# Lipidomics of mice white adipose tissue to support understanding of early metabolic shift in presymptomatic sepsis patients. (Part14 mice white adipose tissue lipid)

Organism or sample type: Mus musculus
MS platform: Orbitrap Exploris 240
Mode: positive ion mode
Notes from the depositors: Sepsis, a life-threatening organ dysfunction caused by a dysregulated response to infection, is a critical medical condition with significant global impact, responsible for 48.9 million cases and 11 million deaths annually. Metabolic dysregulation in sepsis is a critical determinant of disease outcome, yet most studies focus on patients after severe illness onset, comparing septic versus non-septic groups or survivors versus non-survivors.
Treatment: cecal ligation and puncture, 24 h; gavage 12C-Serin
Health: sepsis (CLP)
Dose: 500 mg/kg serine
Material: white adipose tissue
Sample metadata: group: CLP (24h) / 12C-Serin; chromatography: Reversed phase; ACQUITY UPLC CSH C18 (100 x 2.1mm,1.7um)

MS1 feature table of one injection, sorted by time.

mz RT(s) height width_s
711.566 533 4.4e5 10
794.606 537 8.3e5 12
674.514 539 4.4e5 10
1165.230 540 4.5e5 10
674.573 541 4.1e6 8
688.588 541 1.1e6 7
1146.217 541 4.4e5 9
699.451 541 3.4e5 8
1160.233 542 2.0e6 10
615.499 542 1.4e6 8
1251.971 542 7.1e5 7
658.540 542 2.9e5 9
1132.201 543 1.2e6 10
656.525 543 8.2e5 8
646.541 543 2.9e5 9
798.600 543 9.1e5 11
661.482 543 4.0e5 9
684.557 543 2.8e5 7
810.601 544 1.4e6 12
746.509 544 8.3e5 9
677.455 544 2.8e5 8
982.312 546 1.3e6 10
714.250 546 1.3e6 9
801.161 546 3.5e5 9
932.201 546 3.4e5 9
947.179 546 3.0e5 9
802.163 547 3.2e5 9
891.212 547 2.3e6 9
928.249 547 2.2e6 9
968.296 547 5.6e5 9
909.227 547 4.8e5 9
931.197 547 3.3e5 9
744.590 548 1.7e6 12
954.281 548 1.6e6 9
1072.235 548 4.9e5 12
910.221 549 6.3e5 10
1044.204 549 2.3e6 14
1100.266 549 6.3e5 15
1102.265 550 6.1e5 15
1101.267 552 6.1e5 15
1103.265 552 3.9e5 15
754.539 553 4.2e5 9
750.543 555 2.5e6 16
772.526 556 3.2e5 12
756.551 557 9.7e5 10
594.244 558 1.4e6 9
490.426 559 3.6e5 7
546.488 559 3.3e5 9
770.605 559 4.5e5 12
950.249 559 3.1e5 8
760.238 567 7.8e5 13
561.449 567 3.9e5 9
556.494 567 3.1e5 10
811.604 569 3.9e5 11
890.282 570 2.8e5 8
834.220 570 1.7e6 9
810.601 570 7.7e5 11
1160.233 570 6.9e5 11
700.528 571 2.4e6 10
1108.167 572 7.5e5 10
1104.171 572 1.9e6 9
1132.201 572 3.4e5 8
985.239 572 3.3e5 15
867.265 572 3.3e5 10
840.210 573 4.5e5 10
704.474 573 3.0e5 10
892.214 574 1.0e6 12
203.086 574 6.8e5 9
1109.169 574 3.6e5 9
202.078 574 2.6e6 10
874.342 574 2.2e6 9
682.541 574 1.6e6 10
860.327 574 1.3e6 8
742.196 574 1.0e6 7
864.266 574 1.0e6 8
819.178 574 8.9e5 9
730.538 574 8.1e5 9
757.622 574 8.1e5 10
687.497 574 7.6e5 8
819.199 574 7.0e5 8
859.305 574 5.7e5 8
710.572 574 4.3e5 9
844.537 574 4.2e5 10
984.239 574 3.9e5 14
355.070 574 3.9e5 11
955.283 575 1.5e6 11
954.282 575 1.5e6 12
299.062 575 7.2e5 9
703.470 575 6.3e5 8
839.210 575 5.8e5 10
845.291 575 5.0e5 10
819.358 575 4.9e5 10
841.208 575 4.7e5 7
1076.287 575 3.3e5 8
908.241 575 3.0e5 7
798.542 575 2.8e5 8
833.296 575 2.8e5 8
982.312 576 2.1e6 11
782.567 576 1.7e6 11
891.212 576 1.3e6 11
741.195 576 1.3e6 9
801.161 576 1.0e6 10
802.162 576 9.4e5 10
968.294 576 8.2e5 9
932.203 576 6.3e5 7
931.198 576 5.8e5 10
947.180 576 5.1e5 10
399.770 576 3.7e5 6
909.232 576 3.0e5 10
1075.291 576 2.8e5 12
986.310 576 5.0e5 12
359.029 576 3.8e5 10
620.525 576 3.8e5 13
958.278 577 4.2e5 11
731.541 577 4.0e5 10
745.261 578 2.9e5 14
758.222 578 2.9e5 8
798.600 578 3.2e5 10
1044.203 579 1.1e6 12
910.227 579 3.1e5 10
1001.269 580 1.2e6 9
957.280 580 7.1e5 13
1047.202 580 7.0e5 14
1101.265 580 4.9e5 11
936.305 580 4.4e5 9
920.203 580 3.1e5 7
1028.172 580 4.8e5 11
1056.331 580 3.3e5 11
1000.268 581 1.1e6 10
1100.267 582 4.1e5 12
1029.172 582 4.1e5 18
1102.265 582 3.8e5 13
658.541 584 2.8e5 10
768.554 586 2.8e5 11
624.557 586 3.7e5 9
520.509 587 3.7e6 9
611.609 588 1.9e6 9
560.502 588 1.9e6 10
1104.170 588 2.1e6 11
603.439 588 1.8e6 9
588.468 588 1.0e6 9
547.472 588 5.1e5 10
576.475 588 3.9e5 9
1147.219 588 3.0e5 8
1160.232 589 9.5e5 8
1133.202 589 7.8e5 8
726.543 589 7.0e5 13
610.541 589 6.8e5 9
1132.201 589 6.4e5 8
632.525 590 4.3e5 15
928.267 591 7.9e5 11
832.582 592 8.4e5 9
808.584 592 6.0e5 12
814.535 592 3.1e5 10
1031.171 593 3.2e5 18
202.078 593 2.0e6 12
877.160 593 1.1e6 11
890.283 594 3.0e6 9
915.116 594 2.7e6 9
920.202 594 7.2e5 8
950.249 595 3.6e6 10
901.136 595 1.3e6 9
899.139 595 1.1e6 10
900.140 595 1.1e6 9
878.160 595 1.1e6 11
921.204 595 7.8e5 7
908.200 595 4.9e5 7
862.252 595 4.6e5 9
634.540 597 3.1e5 13
836.617 599 1.4e6 11
816.215 599 7.8e5 9
1072.234 599 6.7e5 9
817.214 599 6.7e5 9
1086.245 599 2.9e5 11
1047.203 599 1.2e6 11
815.214 600 9.3e5 9
1100.266 600 7.4e5 11
853.251 600 3.8e5 76
603.439 601 2.7e6 9
610.541 601 1.3e6 9
547.472 601 5.8e5 10
285.242 601 3.4e5 8
624.557 602 8.0e5 8
337.274 602 2.8e5 10
760.238 607 1.1e6 12
1058.311 607 7.1e5 11
1059.311 608 7.6e5 11
1002.246 609 1.1e6 12
1030.279 609 9.5e5 9
761.239 609 8.4e5 12
762.236 609 6.9e5 12
1027.285 611 1.4e6 10
1045.289 611 4.5e5 11
733.621 611 3.5e5 11
750.544 612 3.9e5 12
1013.268 613 3.9e6 10
1012.268 613 3.7e6 10
990.238 613 6.1e5 7
586.522 613 5.9e5 7
413.279 613 4.3e5 9
